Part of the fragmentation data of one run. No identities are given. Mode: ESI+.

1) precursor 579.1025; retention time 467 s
very strong, 50-100%	167.0522
strong, 15-50%	149.0396, 184.0743, 299.0526, 359.0163, 418.9913
medium, 4-15%	168.0459, 225.0435, 239.0933, 474.9995

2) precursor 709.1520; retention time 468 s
very strong, 50-100%	707.1855, 709.1420
medium, 4-15%	184.0722, 706.1877
weak, 0-4%	137.0544, 264.2643, 355.0711, 706.9068, 706.9734, 707.0612

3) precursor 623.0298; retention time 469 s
very strong, 50-100%	540.0061, 623.0337
strong, 15-50%	331.9444, 393.9705, 415.9703, 455.9826, 475.9910, 477.9855, 558.0146
medium, 4-15%	413.9735

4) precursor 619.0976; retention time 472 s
very strong, 50-100%	540.0060, 619.0932
strong, 15-50%	393.9694, 413.9690, 475.9943, 477.9872, 558.0120
medium, 4-15%	331.9515, 351.9576, 455.9851

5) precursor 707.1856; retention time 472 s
very strong, 50-100%	707.1902
medium, 4-15%	184.0730, 299.0609, 355.0664
weak, 0-4%	223.0623, 303.0413, 356.0670, 647.3920, 648.3467, 705.2054

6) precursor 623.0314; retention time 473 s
very strong, 50-100%	540.0045, 623.0308
strong, 15-50%	331.9540, 393.9703, 413.9719, 455.9872, 475.9931, 477.9871, 558.0131
medium, 4-15%	415.9699

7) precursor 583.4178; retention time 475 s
very strong, 50-100%	407.3843, 583.4153
strong, 15-50%	199.0195, 217.0270, 408.3819
medium, 4-15%	162.9949, 167.0504, 218.0265
weak, 0-4%	397.3610, 409.3944

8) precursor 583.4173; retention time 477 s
very strong, 50-100%	407.3832, 583.4141
strong, 15-50%	199.0156, 217.0305, 408.3843
medium, 4-15%	162.9968, 181.0068, 409.3936

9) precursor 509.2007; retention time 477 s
very strong, 50-100%	509.2037
strong, 15-50%	420.9896
medium, 4-15%	158.0980, 167.0533, 168.0584, 184.0684, 240.0830, 405.9643, 419.9898, 507.3194

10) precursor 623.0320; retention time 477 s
very strong, 50-100%	540.0053, 623.0361
strong, 15-50%	393.9682, 415.9727, 455.9811, 475.9922, 477.9868, 558.0152, 621.0988
medium, 4-15%	620.0950

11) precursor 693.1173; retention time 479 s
very strong, 50-100%	693.1159
medium, 4-15%	367.3145
weak, 0-4%	167.0501, 329.2377, 349.0616, 417.0355, 420.9813, 690.1597, 691.1385, 691.4062

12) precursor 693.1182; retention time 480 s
very strong, 50-100%	693.1179
medium, 4-15%	138.0491, 184.0702, 329.2355, 349.0666, 367.3175, 622.0977, 691.1254, 691.4200, 691.4800

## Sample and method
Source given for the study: animalia
MS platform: maXis
Preparation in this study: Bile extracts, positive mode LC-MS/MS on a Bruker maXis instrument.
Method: positive mode LC-MS/MS, maXis
Material: bile
Title: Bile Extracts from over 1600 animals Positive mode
